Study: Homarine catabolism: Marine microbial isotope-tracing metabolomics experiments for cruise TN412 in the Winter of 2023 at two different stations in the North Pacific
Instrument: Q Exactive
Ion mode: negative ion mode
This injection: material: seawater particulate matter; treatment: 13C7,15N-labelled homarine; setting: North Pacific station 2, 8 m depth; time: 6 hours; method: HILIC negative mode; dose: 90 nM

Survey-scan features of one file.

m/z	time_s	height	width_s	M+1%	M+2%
188.057	53	9.0e4	63	-	-
147.030	53	8.8e4	5	-	-
229.084	53	7.7e4	6	-	-
178.061	53	7.6e4	24	-	-
117.019	53	7.5e4	22	-	-
96.044	53	7.1e4	26	-	-
93.028	53	6.6e4	17	-	-
112.039	53	6.4e4	14	-	-
68.024	53	5.9e4	6	-	-
176.093	53	4.6e4	8	-	-
61.017	54	4.7e5	4	-	-
312.902	56	4.4e4	24	-	-
227.105	58	5.1e4	24	-	-
160.070	58	4.2e4	9	-	-
144.056	59	2.6e5	83	-	-
135.055	59	1.4e5	8	-	-
156.056	59	9.5e4	15	-	-
142.040	59	9.2e4	37	-	-
61.027	59	8.3e4	33	-	-
119.048	59	7.0e4	14	-	-
303.903	59	4.3e4	7	-	-
116.024	60	1.7e5	9	-	-
131.060	60	5.0e4	19	-	-
137.046	61	8.7e4	25	-	-
176.057	61	6.0e4	17	-	-
473.282	62	4.5e4	12	-	-
135.030	63	1.1e5	16	-	-
201.089	63	8.3e4	14	-	-
191.057	63	7.1e4	36	-	-
134.059	63	6.9e4	23	-	-
172.070	63	4.9e4	7	-	-
82.048	63	4.5e4	11	-	-
151.070	63	4.4e4	9	-	-
108.044	63	4.1e4	8	-	-
87.007	64	6.4e4	21	-	-
300.979	64	5.0e4	6	-	-
61.001	65	3.2e5	5	-	-
73.016	65	7.1e4	32	-	-
189.089	65	6.1e4	17	-	-
164.065	65	5.6e4	5	-	-
87.044	65	2.3e5	34	-	-
61.036	65	7.2e4	32	-	-
61.017	66	4.5e5	11	-	-
97.040	66	3.4e5	27	-	-
149.046	66	2.7e5	65	-	-
94.040	66	1.6e5	15	-	-
84.019	66	1.6e5	13	-	-
98.035	66	1.6e5	16	-	-
138.030	66	1.5e5	9	-	-
113.035	66	1.5e5	32	-	-
94.003	66	1.5e5	6	-	-
123.019	66	1.3e5	7	-	-
112.050	66	1.2e5	7	-	-
117.020	66	1.1e5	7	-	-
146.046	66	9.0e4	6	-	-
150.030	66	8.9e4	12	-	-
164.057	66	7.7e4	26	-	-
119.035	66	7.1e4	25	-	-
212.236	66	7.0e4	15	-	-
143.035	66	6.8e4	26	-	-
151.050	66	6.2e4	8	-	-
122.054	66	6.0e4	22	-	-
205.073	66	5.9e4	23	-	-
200.057	66	5.5e4	38	-	-
107.060	66	5.3e4	9	-	-
123.030	66	5.0e4	8	-	-
67.029	67	3.2e5	16	-	-
107.024	67	3.0e5	15	-	-
162.066	67	2.8e5	76	-	-
110.043	67	1.2e5	54	-	-
218.105	67	6.3e4	13	-	-
135.944	68	2.0e5	181	-	-
187.062	68	1.5e5	36	-	-
211.073	68	7.6e4	60	-	-
103.029	68	4.8e4	28	-	-
89.023	69	6.9e4	63	-	-
147.055	71	5.8e4	34	-	-
84.008	72	1.1e5	10	-	-
160.070	72	5.3e4	12	-	-
151.070	72	4.8e4	12	-	-
112.998	72	4.5e4	23	-	-
129.091	72	4.5e4	23	-	-
61.027	74	7.5e4	18	-	-
172.070	74	5.1e4	12	-	-
215.068	74	4.6e4	26	-	-
255.100	74	4.3e4	5	-	-
314.900	76	6.6e4	16	-	-
163.963	76	4.2e4	8	-	-
368.385	76	4.1e4	6	-	-
202.073	76	1.7e5	5	-	-
216.089	76	1.3e5	43	-	-
117.045	76	8.3e4	50	-	-
193.073	76	6.8e4	24	-	-
122.054	76	6.4e4	8	-	-
223.073	76	6.3e4	8	-	-
242.105	76	4.9e4	12	-	-
135.019	76	4.5e4	14	-	-
241.084	76	4.3e4	6	-	-
250.036	77	4.3e4	11	-	-
104.024	78	1.4e5	11	-	-
76.003	78	1.3e5	6	-	-
79.029	78	1.1e5	14	-	-
152.046	78	1.1e5	16	-	-
166.061	78	1.0e5	9	-	-
151.062	78	1.0e5	26	-	-
159.030	78	7.4e4	26	-	-
125.071	78	6.4e4	15	-	-
152.082	78	6.0e4	12	-	-
110.024	78	5.7e4	16	-	-
251.105	78	5.6e4	6	-	-
96.044	78	4.8e4	13	-	-
119.043	78	4.4e4	10	-	-
90.009	79	3.5e5	35	-	-
76.987	79	2.6e5	5	-	-
69.008	79	2.5e5	13	-	-
64.005	79	4.5e4	6	-	-
112.984	79	4.5e4	9	-	-
365.060	80	6.4e4	13	-	-
134.054	80	4.4e4	16	-	-
186.078	82	4.0e5	54	-	-
107.024	82	3.1e5	26	-	-
351.045	82	1.7e5	9	-	-
122.071	82	1.2e5	37	-	-
146.054	82	1.1e5	8	-	-
158.072	82	1.0e5	65	-	-
115.050	82	7.2e4	42	-	-
227.105	82	7.1e4	16	-	-
119.048	82	6.6e4	10	-	-
199.062	82	5.5e4	27	-	-
178.073	82	5.4e4	7	-	-
97.003	82	4.6e4	5	-	-
116.034	82	4.3e4	7	-	-
65.997	83	3.4e5	22	-	-
96.056	83	3.4e5	75	-	-
138.066	83	3.1e5	39	-	-
161.082	83	1.8e5	37	-	-
125.035	83	1.6e5	10	-	-
301.048	83	1.5e5	8	-	-
120.019	83	9.3e4	40	-	-
315.064	83	8.8e4	8	-	-
225.186	83	6.5e4	12	-	-
224.094	83	5.8e4	15	-	-
149.054	83	4.9e4	17	-	-
146.035	84	1.5e5	36	-	-
107.037	84	1.5e5	27	-	-
210.078	84	1.2e5	30	-	-
187.073	84	7.9e4	37	-	-
93.028	84	6.8e4	39	-	-
203.057	84	4.8e4	9	-	-
112.039	84	4.3e4	10	-	-
141.066	84	4.3e4	10	-	-
247.170	85	1.0e5	9	-	-
227.201	85	7.7e4	22	-	-
300.979	85	6.5e4	8	-	-
184.007	85	5.7e4	11	-	-
309.171	86	1.1e5	11	-	-
61.027	86	8.1e4	39	-	-
387.169	86	6.0e4	8	-	-
221.154	86	5.1e4	12	-	-
293.176	87	4.6e5	10	20	-
237.035	87	2.0e5	5	-	-
199.170	88	1.9e5	10	-	-
289.181	88	9.9e4	10	-	-
141.001	91	1.4e5	29	-	-
185.154	91	7.5e4	7	-	-
329.128	91	7.5e4	6	-	-
212.132	91	6.1e4	247	-	-
124.038	91	4.1e4	6	-	-
162.982	92	4.3e5	5	-	-
118.991	92	3.0e5	5	-	-
377.234	92	6.3e4	9	-	-
283.630	92	4.7e4	11	-	-
187.133	92	4.7e4	5	-	-
119.010	92	4.1e4	6	-	-
171.138	93	3.3e5	9	-	-
214.080	93	1.8e5	73	-	-
212.235	93	5.9e4	23	-	-
283.637	93	4.9e4	158	-	-
135.970	94	6.3e4	12	-	-
200.057	94	5.6e4	30	-	-
87.008	94	4.2e4	17	-	-
295.907	95	6.6e4	19	-	-
112.051	95	6.5e4	30	-	-
212.018	95	6.4e4	22	-	-
61.004	95	5.6e4	12	-	-
227.031	95	4.4e4	7	-	-
173.118	96	1.4e5	6	-	-
225.113	96	9.4e4	6	-	-
172.142	96	5.9e4	6	-	-
227.092	96	5.0e4	8	-	-
61.115	97	1.5e5	36	-	-
173.005	97	7.2e4	6	-	-
288.998	97	6.5e4	7	-	-
313.145	97	5.5e4	9	-	-
114.935	97	5.2e4	5	-	-
115.039	97	4.4e4	12	-	-
103.029	97	4.3e4	12	-	-
61.017	98	3.9e5	9	-	-
199.098	98	6.5e4	10	-	-
148.112	98	4.8e4	21	-	-
473.282	98	4.6e4	11	-	-
71.013	98	4.2e4	7	-	-
211.912	99	7.7e4	49	-	-
175.062	99	3.5e5	12	-	-
135.067	99	3.2e5	13	-	-
134.071	99	2.7e5	63	-	-
146.071	99	2.6e5	47	-	-
172.062	99	2.6e5	29	-	-
82.953	99	1.9e5	4	-	-
174.078	99	1.7e5	13	-	-
133.040	99	1.7e5	12	-	-
173.046	99	1.6e5	14	-	-
84.019	99	1.6e5	18	-	-
148.062	99	1.6e5	5	-	-
161.046	99	1.6e5	22	-	-
119.024	99	1.5e5	23	-	-
160.062	99	1.5e5	18	-	-
139.050	99	1.3e5	4	-	-
225.089	99	1.3e5	5	-	-
185.083	99	1.2e5	5	-	-
191.093	99	1.1e5	32	-	-
140.046	99	1.1e5	5	-	-
94.040	99	1.1e5	18	-	-
174.067	99	8.7e4	33	-	-
166.062	99	8.6e4	18	-	-
93.045	99	8.5e4	70	-	-
176.082	99	8.1e4	28	-	-
117.020	99	7.9e4	7	-	-
164.046	99	7.8e4	21	-	-
179.057	99	7.7e4	15	-	-
237.089	99	7.6e4	64	-	-
178.062	99	7.3e4	13	-	-
243.100	99	7.3e4	51	-	-
218.105	99	7.0e4	24	-	-
158.035	99	6.2e4	30	-	-
123.030	99	6.2e4	5	-	-
99.055	99	5.9e4	30	-	-
139.061	99	5.5e4	37	-	-
151.051	99	5.5e4	7	-	-
149.054	99	5.2e4	12	-	-
217.084	99	4.9e4	14	-	-
215.068	99	4.8e4	8	-	-
255.100	99	4.3e4	8	-	-
159.067	100	4.4e5	15	-	-
177.078	100	2.5e5	27	-	-
116.024	100	2.0e5	51	-	-
119.060	100	1.8e5	29	-	-
198.078	100	1.8e5	54	-	-
200.094	100	1.4e5	7	-	-
184.062	100	1.3e5	28	-	-
125.035	100	1.3e5	13	-	-
158.046	100	1.1e5	33	-	-
95.060	100	1.0e5	12	-	-
188.094	100	9.4e4	5	-	-
203.093	100	9.4e4	20	-	-
204.089	100	9.4e4	31	-	-
211.073	100	7.8e4	4	-	-
228.089	100	6.9e4	40	-	-
227.105	100	6.8e4	5	-	-
165.040	100	6.6e4	14	-	-
191.057	100	6.4e4	23	-	-
176.093	100	5.1e4	16	-	-
108.044	100	4.8e4	5	-	-
96.044	100	4.6e4	22	-	-
95.975	100	4.4e4	13	-	-
221.082	100	4.3e4	4	-	-
177.091	101	2.1e5	7	-	-
271.086	101	7.7e4	6	-	-
114.935	101	5.1e4	4	-	-
89.042	102	1.1e5	7	-	-
61.017	103	2.7e5	11	-	-
401.872	103	4.9e4	7	-	-
143.107	104	4.3e5	7	-	-
319.140	104	3.4e5	7	14	-
89.013	104	2.5e5	18	-	-
189.078	104	2.0e5	15	-	-
183.067	104	1.5e5	17	-	-
239.105	104	9.2e4	5	-	-
155.035	104	8.2e4	22	-	-
169.051	104	7.7e4	34	-	-
173.022	104	5.8e4	6	-	-
159.102	104	5.4e4	6	-	-
224.094	104	5.4e4	5	-	-
154.061	104	4.8e4	9	-	-
80.916	104	4.5e4	16	-	-
66.017	104	4.3e4	8	-	-
179.034	105	1.2e5	6	-	-
133.059	105	1.1e5	13	-	-
159.030	105	5.4e4	15	-	-
185.118	105	4.2e4	14	-	-
165.077	106	1.1e5	14	-	-
110.024	106	5.0e4	24	-	-
164.065	106	4.9e4	22	-	-
135.038	106	4.4e4	9	-	-
108.019	107	2.2e5	46	-	-
163.076	107	4.7e4	7	-	-
227.028	107	4.3e4	9	-	-
214.968	108	1.7e5	7	-	-
216.965	108	5.7e4	6	-	-
71.013	108	4.4e4	23	-	-
61.001	109	2.9e5	9	-	-
87.008	109	6.2e4	20	-	-
184.007	109	5.4e4	18	-	-
632.793	109	5.4e4	10	-	-
160.084	109	5.3e4	9	-	-
151.039	109	5.2e4	15	-	-
107.049	109	4.2e4	9	-	-
165.018	110	7.8e4	9	-	-
72.992	110	4.5e4	12	-	-
88.039	111	1.5e5	29	-	-
112.039	111	4.7e4	36	-	-
201.149	111	4.5e4	8	-	-
579.810	112	6.9e4	19	-	-
685.776	112	6.5e4	16	-	-
197.082	112	6.1e4	10	-	-
417.976	112	4.5e4	7	-	-
158.911	112	4.4e4	5	-	-
243.171	112	4.2e4	8	-	-
151.050	112	4.2e4	25	-	-
108.056	113	2.9e5	48	-	-
173.083	113	2.4e5	10	-	-
129.091	113	2.1e5	7	-	-
162.078	113	1.8e5	28	-	-
160.051	113	1.5e5	11	-	-
213.089	113	1.4e5	9	-	-
201.078	113	1.2e5	11	-	-
146.054	113	9.0e4	18	-	-
149.082	113	8.9e4	26	-	-
119.035	113	7.2e4	12	-	-
143.035	113	6.4e4	9	-	-
665.779	113	6.3e4	24	-	-
230.105	113	5.9e4	25	-	-
119.048	113	5.9e4	10	-	-
178.062	113	5.9e4	7	-	-
160.070	113	5.9e4	18	-	-
137.071	113	5.7e4	45	-	-
137.054	113	5.5e4	18	-	-
103.029	113	5.4e4	10	-	-
176.093	113	4.9e4	8	-	-
193.073	113	4.7e4	26	-	-
93.033	115	2.5e5	232	-	-
242.176	115	1.2e5	7	-	-
167.019	115	6.0e4	5	-	-
189.089	115	5.0e4	22	-	-
229.935	115	4.7e4	23	-	-
80.011	116	3.8e5	16	-	-
171.102	116	2.3e5	13	-	-
145.086	116	8.0e4	8	-	-
123.030	116	6.4e4	6	-	-
215.104	116	5.2e4	7	-	-
146.046	116	4.9e4	10	-	-
148.112	116	4.7e4	17	-	-
132.019	116	4.2e4	10	-	-
61.017	117	1.8e5	8	-	-
173.117	117	4.7e4	6	-	-
112.984	118	1.2e5	5	-	-
135.044	118	5.7e4	16	-	-
129.055	119	7.5e4	15	-	-
172.070	119	4.9e4	7	-	-
215.093	119	4.2e4	27	-	-
227.092	120	9.4e4	12	-	-
738.758	120	4.8e4	10	-	-
300.182	123	9.6e4	10	-	-
272.019	123	6.7e4	38	-	-
224.985	124	1.8e5	6	-	-
146.024	125	4.6e4	24	-	-
199.007	126	1.3e5	6	-	-
154.086	127	9.5e4	16	-	-
137.023	127	8.5e4	5	-	-
179.038	127	8.2e4	5	-	-
105.055	127	7.0e4	7	-	-
201.089	127	4.5e4	19	-	-
149.060	128	3.4e5	6	11	-
375.130	128	4.7e4	11	-	-
183.102	129	1.5e5	6	-	-
138.019	129	1.2e5	7	-	-
193.108	129	9.4e4	5	-	-
180.033	129	6.3e4	5	-	-
131.043	129	4.8e4	9	-	-
91.021	130	2.9e5	3	-	-
171.011	131	4.3e5	6	-	-
159.030	131	4.3e4	13	-	-
283.119	132	7.9e4	9	-	-
305.124	132	6.0e4	9	-	-
349.202	132	4.7e4	7	-	-
214.081	133	1.5e5	25	-	-
114.935	133	5.0e4	34	-	-
92.021	133	3.6e5	5	-	-
93.000	133	1.7e5	6	-	-
98.955	133	1.2e5	8	-	-
183.067	133	1.1e5	8	-	-
68.024	133	6.3e4	9	-	-
163.039	133	4.9e4	9	-	-
112.998	133	4.7e4	20	-	-
93.018	134	2.8e5	5	-	-
135.055	134	1.2e5	18	-	-
73.016	134	6.5e4	5	-	-
191.057	134	4.3e4	13	-	-
72.992	134	4.2e4	19	-	-
107.024	135	2.3e5	23	-	-
